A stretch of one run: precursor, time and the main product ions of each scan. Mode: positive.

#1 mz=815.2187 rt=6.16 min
# over 40%
239.0938 / 355.0732
# 10 to 40%
167.0526 / 224.0633 / 225.0482 / 284.9989 / 299.0573 / 300.0634 / 309.0271 / 356.0715 / 357.0612 / 359.0273 / 360.0246 / 365.1398 / 374.0785 / 415.0337 / 416.0450 / 429.0973 / 431.0989 / 446.1408 / 503.1063 / 812.5629

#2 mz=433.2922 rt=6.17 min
# over 40%
433.2982
# 10 to 40%
197.0110 / 213.0051 / 229.0012 / 267.0883 / 281.1053
# up to 10%
178.9970 / 194.9954 / 198.9889 / 210.9889 / 214.0068 / 214.9855 / 230.0018 / 231.0152 / 232.9955 / 247.0128 / 268.0887 / 282.1070 / 283.0865 / 297.1020 / 301.0950 / 351.1822

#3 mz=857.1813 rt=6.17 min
# over 40%
857.1874
# 10 to 40%
223.0674 / 855.2029
# up to 10%
225.0435 / 233.1770 / 239.0865 / 297.0894 / 299.0609 / 300.0569 / 355.0719 / 356.0750 / 357.0919 / 358.0457 / 360.0298 / 371.1007 / 372.1003 / 373.0750 / 373.1177 / 374.0809 / 445.1161 / 447.1103 / 449.0919

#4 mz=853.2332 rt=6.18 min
# over 40%
223.0632 / 297.0792 / 299.0630 / 355.0695 / 356.0721 / 357.0645 / 371.1035 / 372.1008 / 445.1203 / 446.1257
# 10 to 40%
167.0526 / 224.0588 / 300.0603 / 301.0566 / 358.0643 / 359.0263 / 360.0533 / 361.0293 / 373.1072 / 429.0867 / 431.0885 / 447.1101

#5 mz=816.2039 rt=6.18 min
# over 40%
299.0596 / 355.0697
# 10 to 40%
101.0884 / 223.0615 / 225.0434 / 239.0967 / 285.0096 / 300.0782 / 301.0540 / 337.1029 / 356.0707 / 357.0737 / 358.0613 / 361.0255 / 371.1003 / 429.0922 / 503.1063 / 521.1334 / 579.1219
# up to 10%
291.1648 / 344.9689 / 430.1122

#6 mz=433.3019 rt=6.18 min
# over 40%
433.2981
# 10 to 40%
197.0103 / 213.0062 / 229.0000
# up to 10%
164.9809 / 178.9980 / 180.9787 / 194.9933 / 196.9785 / 198.9882 / 210.9906 / 214.0081 / 214.9858 / 230.0006 / 231.0123 / 232.9959 / 247.0121 / 267.0898 / 268.0905 / 281.1046 / 283.0838 / 297.1006

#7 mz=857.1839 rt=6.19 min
# over 40%
857.1878
# 10 to 40%
355.0750 / 357.0642 / 373.0873 / 855.2037
# up to 10%
157.1149 / 223.0654 / 285.0040 / 297.0822 / 299.0618 / 337.0986 / 358.0688 / 360.0624 / 371.0997 / 372.1037 / 374.1060 / 393.0835 / 408.4970 / 429.0792 / 430.0948 / 446.1257 / 842.4164

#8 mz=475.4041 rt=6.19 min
# over 40%
475.3998
# 10 to 40%
121.0118 / 171.0122 / 239.1124 / 391.2978 / 433.3004 / 434.3055 / 435.2997
# up to 10%
137.0021 / 152.9980 / 155.0164 / 155.1453 / 172.0132 / 173.0125 / 173.0243 / 179.0062 / 197.0085 / 213.0062 / 214.9773 / 223.1102 / 257.9473 / 473.2944

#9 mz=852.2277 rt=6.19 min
# over 40%
355.0700 / 371.1014 / 445.1191
# 10 to 40%
167.0524 / 223.0609 / 225.0430 / 297.0828 / 298.0849 / 299.0642 / 300.0622 / 301.0650 / 356.0727 / 357.0678 / 359.0265 / 361.0202 / 372.1014 / 373.0828 / 429.0874 / 430.0823 / 431.0858 / 446.1365 / 447.1178

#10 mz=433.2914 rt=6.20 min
# over 40%
197.0097 / 213.0066 / 229.0008 / 247.0099 / 267.0894 / 281.1053
# 10 to 40%
164.9818 / 178.9999 / 180.9782 / 194.9947 / 196.9761 / 198.0084 / 198.9915 / 210.9895 / 214.0029 / 214.9856 / 230.0017 / 232.9918 / 282.1071 / 283.0884 / 297.1004 / 351.1818

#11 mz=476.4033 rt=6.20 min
# over 40%
433.3000 / 476.4016
# 10 to 40%
153.9978 / 155.0140 / 171.0119 / 210.9844 / 213.0041 / 223.1168 / 224.1161 / 233.9918 / 239.1127 / 391.3056 / 392.2986 / 434.3016 / 435.2837 / 435.3057
# up to 10%
137.0186 / 149.0560 / 152.9860 / 241.1128 / 253.0268 / 421.2442

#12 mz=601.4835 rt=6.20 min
# over 40%
601.4866
# 10 to 40%
228.9993
# up to 10%
177.1214 / 179.0013 / 194.9943 / 197.0103 / 198.0075 / 213.0052 / 216.9820 / 230.0018 / 232.9755 / 267.0889 / 281.0998 / 344.9725 / 435.2732 / 455.9746 / 476.9552 / 517.3948 / 517.5281 / 538.1885 / 558.0167 / 583.2426

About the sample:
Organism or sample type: Homo sapiens
Acquired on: maXis
Run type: standard
Title: DrugMetabolism
